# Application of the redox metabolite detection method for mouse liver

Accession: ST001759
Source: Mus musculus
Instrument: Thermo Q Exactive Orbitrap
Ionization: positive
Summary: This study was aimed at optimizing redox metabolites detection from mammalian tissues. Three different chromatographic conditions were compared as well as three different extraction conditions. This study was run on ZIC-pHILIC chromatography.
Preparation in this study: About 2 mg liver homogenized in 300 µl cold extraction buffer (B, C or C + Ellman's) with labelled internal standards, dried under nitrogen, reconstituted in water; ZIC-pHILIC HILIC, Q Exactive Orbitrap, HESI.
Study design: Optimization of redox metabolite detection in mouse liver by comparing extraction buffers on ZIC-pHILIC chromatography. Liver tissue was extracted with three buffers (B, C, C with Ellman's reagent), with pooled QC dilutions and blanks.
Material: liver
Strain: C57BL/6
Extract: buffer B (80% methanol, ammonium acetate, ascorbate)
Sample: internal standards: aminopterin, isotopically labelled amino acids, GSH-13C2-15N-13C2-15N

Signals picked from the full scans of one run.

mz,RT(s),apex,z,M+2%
238.099,562,8.9e5,-,-
114.091,562,7.5e5,-,-
240.096,562,2.5e5,-,-
74.096,568,6.2e6,-,-
288.074,569,8.2e5,1,8
114.091,569,7.6e5,-,-
308.109,569,3.4e5,-,-
308.091,571,5.8e7,1,4
330.073,571,1.1e7,1,4
90.055,571,9.3e5,1,-
637.157,571,7.2e5,1,12
179.048,571,6.9e5,-,-
615.174,571,6.7e5,1,8
233.059,571,3.2e5,-,-
346.047,572,1.7e6,1,10
308.072,572,4.0e5,-,-
659.140,572,3.3e5,1,-
308.076,572,3.0e5,-,-
194.058,574,6.4e5,1,-
352.054,575,5.6e5,1,-
168.044,575,2.2e5,-,-
104.071,578,7.3e5,1,-
152.049,578,5.1e5,-,-
106.050,578,3.2e5,-,-
148.060,580,6.9e6,1,1
118.086,581,1.2e6,-,-
364.121,581,5.2e5,-,-
234.077,581,3.2e5,-,-
162.113,581,2.9e5,-,-
204.123,581,2.7e5,-,-
76.039,583,3.0e5,-,-
192.024,583,2.5e5,-,-
216.063,584,9.5e5,1,-
222.079,584,4.9e5,1,-
238.045,584,3.6e5,-,-
206.055,587,1.6e6,1,-
118.061,587,4.3e5,-,-
222.029,587,2.2e5,-,-
399.144,589,4.1e6,1,4
118.086,589,1.8e6,-,-
560.079,589,9.4e5,1,5
184.067,589,5.0e5,-,-
162.113,589,3.3e5,-,-
204.123,589,3.1e5,-,-
400.051,589,2.2e5,-,-
74.096,590,5.9e6,-,-
367.139,590,1.3e6,1,-
134.045,590,4.1e5,-,-
184.081,590,3.2e5,-,-
184.062,590,2.3e5,-,-
185.071,590,2.2e5,-,-
184.073,592,6.9e7,1,1
262.050,592,2.4e6,1,4
378.069,592,8.4e5,1,-
758.568,592,7.6e5,1,-
806.569,592,4.4e5,1,-
162.076,592,4.2e5,-,-
782.568,592,3.9e5,1,-
760.583,592,3.2e5,1,-
98.984,593,1.3e6,-,-
184.065,593,5.2e5,-,-
184.082,593,4.2e5,-,-
125.000,593,2.4e5,-,-
184.070,595,8.9e5,-,-
176.103,595,6.8e5,1,-
159.076,595,5.7e5,1,-
173.021,596,6.6e6,1,1
195.003,596,2.3e6,1,-
345.034,596,5.5e5,1,-
388.998,596,4.7e5,-,-
250.998,596,3.6e5,-,-
367.016,596,3.5e5,-,-
306.129,596,3.4e5,1,-
140.011,596,2.2e5,-,-
74.096,598,5.1e6,-,-
333.140,598,1.1e6,1,-
428.036,599,2.6e6,1,3
164.074,599,3.8e5,1,-
216.985,599,3.5e5,-,-
450.019,603,3.1e5,-,-
166.071,605,7.9e5,1,-
74.097,607,5.2e6,-,-
325.043,607,2.0e6,1,2
205.082,607,1.3e6,1,-
118.086,607,7.0e5,-,-
114.091,607,6.3e5,-,-
204.087,607,5.8e5,1,15
347.025,607,4.5e5,1,-
138.055,607,2.2e5,-,-
212.043,607,2.1e5,-,-
489.115,610,1.6e6,1,4
608.089,610,1.1e6,1,5
176.067,610,7.4e5,1,-
630.071,610,4.0e5,1,-
357.122,610,2.5e5,1,-
74.097,616,4.0e6,-,-
175.083,618,4.5e5,-,-
128.954,620,4.0e5,-,-
349.054,623,2.4e6,1,2
137.046,623,9.5e5,1,-
371.036,623,8.9e5,1,-
393.018,623,3.4e5,-,-
74.096,631,3.4e6,-,-
142.026,634,3.6e5,-,-
379.084,638,3.2e5,1,-
283.019,640,7.3e5,1,-
142.948,640,3.8e5,-,-
74.097,647,3.2e6,-,-
223.075,647,2.7e5,1,-
243.026,649,4.4e5,-,-
261.037,649,2.2e5,-,-
219.005,651,6.7e5,1,-
313.029,651,5.1e5,1,-
237.016,651,3.8e5,1,-
273.037,651,3.2e5,-,-
233.149,651,2.2e5,-,-
447.067,653,2.4e5,1,-
74.096,660,3.1e6,-,-
405.009,660,5.9e5,1,-
422.036,660,3.6e5,1,-
584.089,660,2.6e5,1,-
589.045,660,2.4e5,1,-
74.097,666,3.1e6,-,-
364.065,669,2.0e6,1,2
386.047,669,6.0e5,1,-
152.057,669,2.2e5,-,-
104.107,673,5.2e6,1,-
744.082,673,5.6e5,1,-
207.005,675,2.9e5,-,-
283.019,677,1.3e6,1,-
123.055,677,6.4e5,1,-
225.016,677,5.9e5,1,-
127.039,677,5.5e5,1,-
261.037,677,3.9e5,1,-
243.026,677,3.9e5,-,-
305.001,677,3.2e5,1,-
278.063,677,2.5e5,-,-
427.095,680,6.5e5,1,7
449.077,680,2.2e5,-,-
118.086,688,3.6e5,-,-
128.954,693,4.3e5,-,-
74.097,695,2.7e6,-,-
265.112,701,2.6e5,1,-
613.158,708,1.6e7,1,9
635.141,708,3.1e6,1,10
74.096,708,2.6e6,-,-
307.083,708,1.8e6,2,-
184.073,708,6.2e5,-,-
342.139,708,3.6e5,-,-
309.129,708,3.6e5,-,-
651.107,710,3.9e5,1,12
308.091,710,2.4e5,1,-
114.091,712,6.2e5,-,-
657.124,712,2.9e5,-,-
128.954,721,4.6e5,-,-
203.150,721,4.5e5,-,-
128.954,732,5.8e5,-,-
118.086,741,3.3e5,-,-
298.187,750,3.7e5,1,-
74.097,756,2.1e6,-,-
128.954,758,6.8e5,-,-
115.087,765,2.3e5,-,-
189.160,767,9.5e5,1,-
133.097,767,6.3e5,-,-
133.097,774,7.9e5,1,-
115.087,774,3.6e5,-,-
74.097,776,2.6e6,-,-
116.071,776,9.6e5,1,-
128.954,778,6.7e5,-,-
74.096,791,2.7e6,-,-
130.159,791,4.2e5,-,-
128.954,796,7.8e5,-,-
130.159,798,3.6e5,-,-
161.129,807,4.5e5,-,-
128.954,809,7.9e5,-,-
74.097,831,2.4e6,-,-
130.086,835,6.6e5,-,-
74.097,844,2.9e6,-,-
130.086,845,1.7e6,-,-
74.097,847,2.6e6,-,-
191.077,847,2.7e5,-,-
147.113,850,3.3e6,1,-
130.086,850,1.8e6,1,-
246.181,853,2.7e6,1,-
74.096,861,3.4e6,-,-
128.954,868,7.2e5,-,-
130.159,868,3.6e5,-,-
137.071,876,5.4e5,-,-
114.091,879,6.3e5,-,-
175.119,883,1.3e6,1,-
185.127,891,1.4e6,-,-
130.159,891,3.1e5,-,-
74.097,898,3.1e6,-,-
128.954,901,7.7e5,-,-
128.954,921,7.7e5,-,-
74.097,930,2.2e6,-,-
128.954,934,7.5e5,-,-
74.097,947,3.4e6,-,-
128.954,950,7.3e5,-,-
135.102,966,5.8e5,-,-
